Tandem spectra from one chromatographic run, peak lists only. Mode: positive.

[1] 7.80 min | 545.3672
81.0322 3
152.9874 2
157.1230 5
158.0466 2
179.1050 2
206.1277 3
215.1608 4
216.0652 3
216.1660 3
235.1626 4
255.1282 2
261.0149 2
273.0927 2
273.2113 2
293.7285 2
298.3478 3
315.1742 2
325.1483 2
346.2767 2
498.5150 2
509.5092 2
524.4287 3
524.8866 2
525.9292 3
534.4003 4
542.8762 3
543.3986 4
545.3683 100

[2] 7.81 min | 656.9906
81.0309 10
81.0711 4
99.0794 12
101.0977 5
115.0756 6
117.0909 100
118.0938 6
157.1020 3
157.1211 6
175.1322 43
176.1326 5
186.1231 31
215.1449 20
233.1788 16
234.1746 4
244.1681 18
255.1535 3
273.1966 7
291.2196 9
302.2038 5
313.1974 5
331.2186 4
349.2600 4
389.2608 3
407.3004 8
447.2894 3
465.3317 3
541.4088 4
563.3889 5
598.4490 6

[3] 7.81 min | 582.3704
81.0318 4
87.0444 18
89.0471 4
99.0818 5
113.0254 2
122.1061 2
145.0831 2
164.9198 3
173.0756 2
174.0514 3
200.1256 9
211.0545 2
229.1366 4
230.1357 2
242.2543 2
242.2815 4
249.1245 2
259.1682 2
287.1622 3
299.3071 2
313.1107 2
349.2713 2
459.2754 2
514.0588 2
544.8793 3
569.2278 3
579.8962 15
580.3574 3
580.3973 3
582.3665 100

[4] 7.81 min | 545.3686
88.0489 2
97.0087 2
99.0780 9
117.0916 3
129.0515 2
153.9457 2
177.0054 2
177.1177 6
197.1077 2
199.0635 2
200.0616 2
217.1800 2
228.1272 2
233.1714 3
235.1576 2
244.9378 2
252.8545 2
309.2185 2
322.2206 3
329.1904 2
331.2221 2
337.1129 3
344.0251 2
348.9924 2
508.0507 2
534.8791 5
543.3569 2
543.5679 3
545.3666 100

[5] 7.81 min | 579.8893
81.0290 13
87.0442 100
88.0478 11
117.0933 10
151.0942 14
197.1002 10
203.1281 17
211.9837 14
229.1435 14
253.2799 10
260.7902 12
265.1061 11
292.9126 13
305.2240 14
337.1071 19
341.1664 10
341.3019 21
365.1357 10
367.2127 10
399.1624 11
463.1808 13
509.8941 16
547.4097 10
559.3970 32
559.8651 17
560.9064 10
579.8893 51

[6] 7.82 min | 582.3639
81.0308 4
87.0444 37
185.1177 5
197.1111 4
200.1258 4
203.1250 8
203.1462 6
229.1601 6
239.9030 4
243.2875 4
245.0641 5
258.1702 4
261.1699 4
265.1713 4
266.9637 4
298.2746 4
308.8361 6
313.2537 4
341.1932 4
399.2059 4
494.3164 5
501.3987 5
513.2343 4
579.0768 4
579.4396 4
579.8907 9
580.3862 11
582.3701 100

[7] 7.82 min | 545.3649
81.0307 4
87.0433 5
99.0799 10
100.0842 4
101.0618 4
101.0827 5
111.0415 8
156.1374 5
157.1213 7
177.1259 5
203.0979 4
211.0657 4
223.0793 4
235.1585 5
293.2036 6
297.0126 4
326.9779 4
335.0143 4
337.1099 7
348.9734 4
368.7893 5
380.2669 4
388.2615 5
398.7812 7
503.9289 4
506.1007 4
524.3358 4
524.4070 9
524.8932 5
525.4113 5
526.4147 4
532.3460 6
534.3942 5
543.3096 4
545.3666 100

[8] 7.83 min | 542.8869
81.0304 21
88.0446 23
117.0738 18
117.0866 31
157.1256 62
172.0844 22
175.0753 26
177.1178 29
180.9822 20
198.9523 24
206.1414 100
215.1419 20
226.1394 25
226.9102 22
234.1711 20
235.1387 22
236.1565 19
239.9850 19
249.1425 18
255.1140 24
292.0163 17
311.2919 22
332.1844 21
353.0509 25
371.2078 18
377.2635 30
398.7430 26
435.6613 21
455.3070 18
505.3958 21
523.9182 27
524.4092 28
528.3761 28
540.2813 24
541.3853 27
542.8810 20

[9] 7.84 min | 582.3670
87.0432 29
99.0763 6
109.1057 5
110.0284 5
164.9250 6
200.1404 12
203.1223 7
204.9184 5
258.1664 7
262.9064 5
263.1340 7
268.1241 6
269.0451 6
270.0652 6
275.8793 5
312.3315 5
347.2410 5
354.1497 5
387.1524 8
419.3563 5
432.3373 12
475.1694 6
475.2859 14
478.0357 5
485.0400 6
523.4033 5
559.3693 5
559.8380 7
561.3685 9
580.1463 5
580.4470 5
580.5089 7
580.5966 5
582.3657 100

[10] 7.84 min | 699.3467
95.0812 4
119.0487 3
175.0971 4
246.0334 3
266.8771 3
303.1204 3
311.2938 3
335.1759 3
337.1042 100
338.0945 11
338.1124 11
339.1126 10
339.2556 4
383.1869 3
410.6501 6
458.0081 4
495.3994 4
641.1810 5
650.4304 6
680.5596 3
684.6183 4
696.4273 3
696.6208 5
697.5205 5

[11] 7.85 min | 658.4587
81.0302 13
101.0952 10
108.0839 6
115.0765 9
117.0908 100
118.0942 10
157.1034 6
175.1352 42
181.8826 6
186.1241 37
204.1489 6
213.1626 7
215.1429 49
216.1562 7
233.1741 39
234.1828 6
244.1662 23
247.1314 7
273.1886 13
274.1893 5
282.1879 8
291.2169 20
302.2062 9
313.1887 5
331.2393 9
334.8017 6
347.8311 6
371.2389 9
389.2404 19
447.3049 8
505.3388 9
615.9104 8

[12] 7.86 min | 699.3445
77.0603 4
105.0312 6
131.0669 5
133.0826 5
164.9175 6
182.1573 5
198.9994 6
207.0917 4
233.1752 4
265.0327 6
284.9666 4
311.2947 5
337.1030 100
337.1808 6
337.2112 6
337.2859 6
338.1060 21
339.1058 4
344.8109 4
383.1322 4
385.2398 5
393.2444 4
400.3218 4
419.1984 5
419.2447 5
430.2917 5
518.7886 6
536.2283 5
540.4641 6
585.4104 4
617.9709 6
672.6201 5
674.1796 4
684.4875 6
696.4526 4
697.3616 5

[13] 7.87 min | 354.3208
75.0266 25
76.0259 4
77.0055 18
83.0581 4
83.0878 4
85.1000 7
93.0372 10
95.0178 6
97.0480 7
107.0512 8
111.1164 4
117.0718 15
118.0761 6
124.0866 4
131.0884 30
141.0708 5
145.1034 5
147.1199 4
149.0962 7
155.1748 4
159.1234 4
167.1124 4
173.1335 4
174.0521 4
222.0527 5
230.1347 7
233.0737 4
310.3101 5
313.2905 4
313.7308 4
314.2906 9
331.3032 100
332.3019 26
334.1190 5
349.3108 14
354.3178 64

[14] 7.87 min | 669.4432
117.0917 21
155.0194 16
171.0115 26
172.0203 10
175.1304 24
185.1148 7
186.1224 12
215.1446 16
227.0408 9
233.1713 11
265.1619 7
291.2243 11
302.1999 11
311.2934 16
331.2082 8
337.1162 8
351.2893 13
505.3390 7
549.3481 7
563.3759 13
621.0365 7
621.4099 8
643.5784 12
644.5837 14
645.5944 11
659.4724 7
666.6578 7
666.9952 14
669.4471 100

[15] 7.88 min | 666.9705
81.0342 24
101.0919 18
115.0750 33
117.0885 57
121.0200 18
138.0056 24
155.0210 18
171.0138 70
172.0173 37
186.1214 54
215.1431 18
233.1738 22
244.1662 24
252.1270 15
282.6960 18
311.2978 18
352.8713 14
369.2706 16
387.2402 14
389.2488 16
391.2764 16
391.3076 35
420.3615 14
494.5970 14
581.9694 14
598.4280 17
599.3580 16
643.4330 18
643.5755 100
644.5912 38
645.5908 17
659.4565 17
659.9821 16
663.4571 16
665.3597 15
666.9643 49

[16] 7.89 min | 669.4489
81.0328 10
87.0448 8
97.0659 5
137.0083 8
152.9993 7
154.0063 11
155.0015 8
157.0992 8
171.0111 11
172.0156 16
175.1296 15
186.1264 8
233.1758 9
244.1349 6
244.1615 8
273.1866 5
302.2159 7
312.0162 5
312.2944 6
331.2116 5
391.3182 11
393.3220 9
403.2107 5
445.2699 5
446.2690 6
476.8427 5
507.4463 6
621.7618 6
643.6012 11
644.4833 8
644.5975 11
646.5685 7
666.6371 8
666.9720 28
667.4926 9
669.4484 100

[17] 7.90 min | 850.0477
232.9242 3
246.9170 3
368.7917 3
368.9822 3
381.9520 3
523.9584 3
543.9559 4
563.9856 4
655.9569 4
675.9780 5
808.0027 100
809.0029 21
810.0162 5
850.0457 22

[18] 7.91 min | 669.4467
99.0831 6
101.0956 10
117.0927 11
171.0094 5
186.1391 5
244.1629 9
273.1927 7
302.2133 6
310.2044 5
337.1026 4
340.8416 5
360.8117 5
365.1339 6
487.3269 6
507.4281 5
563.3917 6
620.4097 5
640.9470 5
643.5871 22
644.5990 21
645.5975 13
658.4407 7
659.9621 5
666.6402 7
666.9733 15
667.1729 6
667.3246 5
667.4653 17
669.4531 100

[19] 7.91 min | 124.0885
123.0921 26
123.1203 6
124.0395 16
124.0869 100

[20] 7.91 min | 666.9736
95.0817 13
115.0766 47
117.0893 24
155.0191 18
171.0143 42
173.1233 11
175.1355 19
186.1229 16
204.0194 13
233.1669 21
243.1592 26
244.1642 41
272.1866 13
274.6987 12
311.3009 16
312.3012 15
313.1989 21
335.1122 14
339.1845 13
391.3140 15
392.3077 19
447.2898 12
581.9730 22
597.5089 12
621.3969 16
633.5957 17
643.4954 14
643.5865 100
644.5936 51
645.5494 17
645.5891 32
659.4525 12
663.4369 16
664.4373 25
665.4061 26
666.9796 36

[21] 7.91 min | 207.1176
83.0573 7
120.9818 6
124.0826 16
125.0892 7
148.0851 37
165.1119 100
166.0855 7
166.1158 15
167.1022 5
173.1391 10

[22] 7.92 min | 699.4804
78.9308 3
81.0299 4
117.0913 23
164.9241 3
175.1302 7
186.1267 5
213.1161 3
215.1428 5
226.1674 3
233.1745 7
245.0345 3
273.1820 7
291.2173 7
302.2093 7
315.1036 5
332.2208 3
337.1083 23
338.1113 5
338.9889 3
340.7312 3
358.3130 3
371.2379 3
372.3164 4
563.9080 4
630.9578 4
661.4650 7
678.4604 3
688.4966 10
692.2032 5
697.0040 19
697.5002 19
697.6727 3
699.4786 100

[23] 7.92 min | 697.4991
81.0298 9
87.0393 10
101.0585 12
117.0915 22
146.1078 10
157.1261 9
165.1285 10
168.1411 9
170.0997 9
175.1293 52
194.0491 9
229.0392 9
244.1669 12
256.9535 9
260.8538 15
299.7259 10
309.0406 9
309.7265 10
337.1035 100
338.1066 19
383.1941 12
385.2214 12
406.0422 10
419.2668 11
485.3058 10
505.3330 13
544.7416 12
655.3210 10
686.0252 13
686.5231 10
694.5095 11
695.3572 10
697.4998 70

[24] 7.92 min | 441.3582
87.0479 5
97.1023 4
121.0286 5
164.0775 8
189.0901 5
207.0164 10
227.1180 4
234.9916 4
254.9629 5
259.1396 6
273.2146 5
295.1002 7
310.1709 7
340.8394 4
349.2126 5
359.2502 11
367.2561 5
406.8709 4
421.3114 4
424.4039 7
439.1819 5
439.2480 4
439.3292 5
441.3562 100

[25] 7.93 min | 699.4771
101.0687 1
117.0912 7
175.1319 6
207.0928 1
215.1254 2
233.1763 2
242.1937 1
244.1635 4
273.1833 3
302.2063 2
303.2137 1
311.1644 1
313.1920 2
337.1037 7
338.1143 1
353.2155 1
504.1284 1
589.3997 1
621.4123 2
688.4851 5
688.9548 2
689.0037 1
692.0391 1
697.0022 18
697.2223 2
697.5016 12
697.9078 2
699.4774 100

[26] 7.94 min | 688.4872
81.0314 17
117.0913 100
118.0971 10
128.0625 8
157.1207 15
175.1293 34
186.1259 52
215.1443 28
233.1774 20
236.1680 7
244.1688 28
255.1554 6
265.1454 7
273.6968 7
331.2260 12
331.3015 8
353.2768 16
354.2830 11
355.2679 14
360.2657 7
429.2770 7
467.9673 9
524.9089 9
525.4103 11
527.9124 6
678.4443 7
685.4282 8
686.4264 9
686.5530 8

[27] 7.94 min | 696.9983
81.0296 13
117.0656 10
117.0928 25
139.0361 9
175.1272 19
186.1259 27
215.1405 14
231.1645 9
233.1727 17
244.1822 13
269.1172 10
271.7085 9
273.1917 17
279.9346 9
301.1880 9
313.1933 14
331.2178 15
337.1002 31
347.7451 11
365.1411 9
445.5023 10
487.3257 9
602.4893 9
677.6373 9
688.4631 19
688.9631 10
688.9974 12
690.5023 10
694.8033 10
696.9907 100

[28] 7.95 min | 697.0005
117.0912 66
175.1329 24
186.1212 13
198.1184 8
215.1460 22
233.1744 39
234.1761 15
244.1668 29
251.1811 8
251.2026 7
291.2123 11
331.2197 17
337.1049 13
338.1035 10
415.8091 10
448.2911 8
593.8854 8
621.4142 8
687.0099 7
688.4661 8
688.9958 17
689.5082 7
692.1939 7
694.5178 10
695.0260 9
697.0008 100

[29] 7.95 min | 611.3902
87.0435 28
178.0888 3
186.1253 5
191.0376 4
200.1176 7
204.1345 2
215.1443 3
215.1623 3
217.2588 3
241.1079 3
258.1720 3
263.1743 2
271.1596 4
283.2578 3
287.6839 3
288.8590 3
293.1259 3
314.1634 2
358.8973 2
400.2035 2
417.2510 3
439.8916 2
507.4572 3
533.6022 3
573.3779 3
588.3727 8
588.8925 7
600.4075 4
608.9108 11
609.4114 3
611.3909 100

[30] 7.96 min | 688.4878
81.0314 7
99.0800 14
101.0958 6
115.0745 6
117.0908 100
135.0997 10
159.1420 5
175.1327 59
176.1377 10
186.1241 54
204.1542 9
215.1440 39
233.1727 39
234.1758 7
244.1628 30
245.1678 5
255.1548 5
270.7047 6
273.1886 16
291.2183 16
302.2023 7
302.7148 7
313.1955 5
331.2242 12
337.1077 6
349.2605 9
371.2440 7
389.2458 6
407.2945 9
465.3385 7
487.3138 5
523.9160 7
621.4212 6

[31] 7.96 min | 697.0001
81.0278 8
117.0904 61
175.1334 46
186.1205 27
215.1414 14
233.1754 24
234.1767 9
244.1693 21
255.1607 9
273.1849 7
291.2167 13
331.2188 10
331.7275 8
337.1056 7
389.2530 7
563.3862 7
686.0057 17
688.4908 22
688.9994 7
694.5390 12
695.4910 9
697.0024 100

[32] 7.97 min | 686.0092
76.0779 4
81.0276 8
87.0435 5
99.0810 10
101.0996 4
115.0726 5
117.0901 100
118.0922 5
150.0485 3
157.1035 5
171.0126 5
175.1343 40
176.1350 6
186.1230 19
215.1098 4
215.1469 16
233.1779 22
234.1703 4
244.1676 11
273.1846 10
273.7032 4
291.2242 10
302.2140 8
313.2023 5
331.2180 5
353.2831 29
354.2892 10
387.2349 4
389.2461 4
466.3452 3
487.3234 7
505.3314 7
546.3817 4
686.0061 4

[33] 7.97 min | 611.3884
81.0305 4
87.0442 18
145.0892 3
157.1259 3
198.1207 4
200.0480 4
200.1154 3
203.1397 3
212.9712 3
229.1475 6
233.1673 3
261.1680 3
325.2698 3
329.2161 3
333.0935 3
337.0968 3
385.2185 3
391.2992 3
415.9934 3
478.9353 3
515.8234 3
570.6359 4
588.3797 6
588.8812 6
606.4870 3
608.8924 4
608.9324 5
609.4173 16
609.6190 4
611.3899 100

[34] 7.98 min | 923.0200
175.9883 5
185.9505 3
229.9218 9
245.9373 11
246.9210 3
247.9316 21
248.9190 4
250.9138 6
256.9666 4
268.9204 3
299.9256 3
319.9334 6
320.9174 4
321.9289 17
339.9383 6
341.9346 9
360.9311 3
413.9348 3
431.9466 4
433.9434 8
451.9546 3
453.9494 9
454.9274 3
543.9640 4
545.9565 7
563.9639 5
565.9603 20
566.9454 3
655.9794 4
657.9700 6
675.9875 3
677.9755 45
678.9713 7
789.9913 56
790.9946 8
923.0129 100

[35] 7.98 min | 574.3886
90.0482 2
99.0837 3
101.0971 2
115.0841 2
142.9423 2
178.9607 2
194.1069 3
206.1399 8
215.0248 2
215.1742 2
264.1788 2
265.1890 2
275.1739 3
323.2218 3
337.1023 4
365.1425 3
368.2891 3
430.2524 2
435.0431 2
465.7615 2
561.3990 2
571.9059 4
572.4230 5
574.3890 100

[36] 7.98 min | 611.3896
87.0428 19
88.0461 4
115.9232 3
145.0862 4
153.1061 4
203.1262 17
229.1399 9
241.9488 3
258.1436 3
258.1662 6
259.1635 3
282.2785 4
297.0259 3
313.9312 3
337.1023 5
360.2141 3
505.8068 4
563.3293 4
588.3858 6
589.3781 3
595.5105 3
608.4317 5
608.5002 4
608.8113 3
608.9087 19
609.2792 4
609.3207 3
609.4091 20
611.3894 100

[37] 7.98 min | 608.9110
87.0457 100
117.0371 23
118.0814 22
145.0866 34
157.1235 22
197.1060 21
199.1225 23
200.1212 60
203.1269 45
229.1402 25
283.2738 23
337.1037 29
355.2504 21
359.2033 25
369.9312 25
403.7714 25
417.2312 25
418.9926 23
475.2872 22
533.3448 23
539.0522 23
543.2870 21
567.8629 22
575.3373 20
606.4309 34
607.3799 63
608.9153 90

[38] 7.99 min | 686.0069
81.0321 15
99.0827 11
101.0953 12
115.0762 7
117.0908 100
118.0961 5
157.1218 11
175.1319 59
176.1354 9
186.1244 29
187.1198 4
215.1473 13
233.1742 16
234.1701 3
244.1660 25
273.1868 14
291.2151 13
331.2076 4
331.2966 3
353.2046 3
353.2838 22
354.2869 7
371.2301 4
389.2546 8
447.3008 4
505.3430 4
545.3625 5
563.4067 3
599.9511 5
621.4285 5
628.7477 3
679.4528 4

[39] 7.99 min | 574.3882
81.0297 7
99.0818 7
101.0924 2
117.0890 3
157.1254 7
173.1156 2
175.1297 2
215.1722 2
233.1745 3
235.7704 2
241.2508 3
242.2874 3
267.1549 2
291.1757 4
331.2233 2
337.1128 2
365.1264 2
366.1348 3
419.3566 2
447.3112 3
476.3421 2
479.0727 2
505.3450 3
545.3685 2
558.4821 2
563.9052 2
571.3153 3
571.3825 2
571.4153 4
571.4878 2
572.4143 10
574.3894 100

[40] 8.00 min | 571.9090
80.0548 36
87.0444 47
99.0803 100
99.1155 34
101.0976 40
157.1273 94
175.1341 66
177.1173 29
183.0107 29
206.1357 82
207.1503 41
215.1592 42
233.1737 48
234.1836 36
284.2854 28
291.2190 27
311.2958 32
376.4093 36
528.9775 31
545.6732 32
547.4466 29
561.3180 27
563.3890 52
565.7366 27
568.3694 27
568.5522 28
569.3204 32
569.4641 33
571.9095 60

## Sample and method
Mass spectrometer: maXis
Study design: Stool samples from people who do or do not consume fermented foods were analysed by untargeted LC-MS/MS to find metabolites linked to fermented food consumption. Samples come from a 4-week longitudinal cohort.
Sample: run type: blank
Data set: Danone fermentation study
Accession: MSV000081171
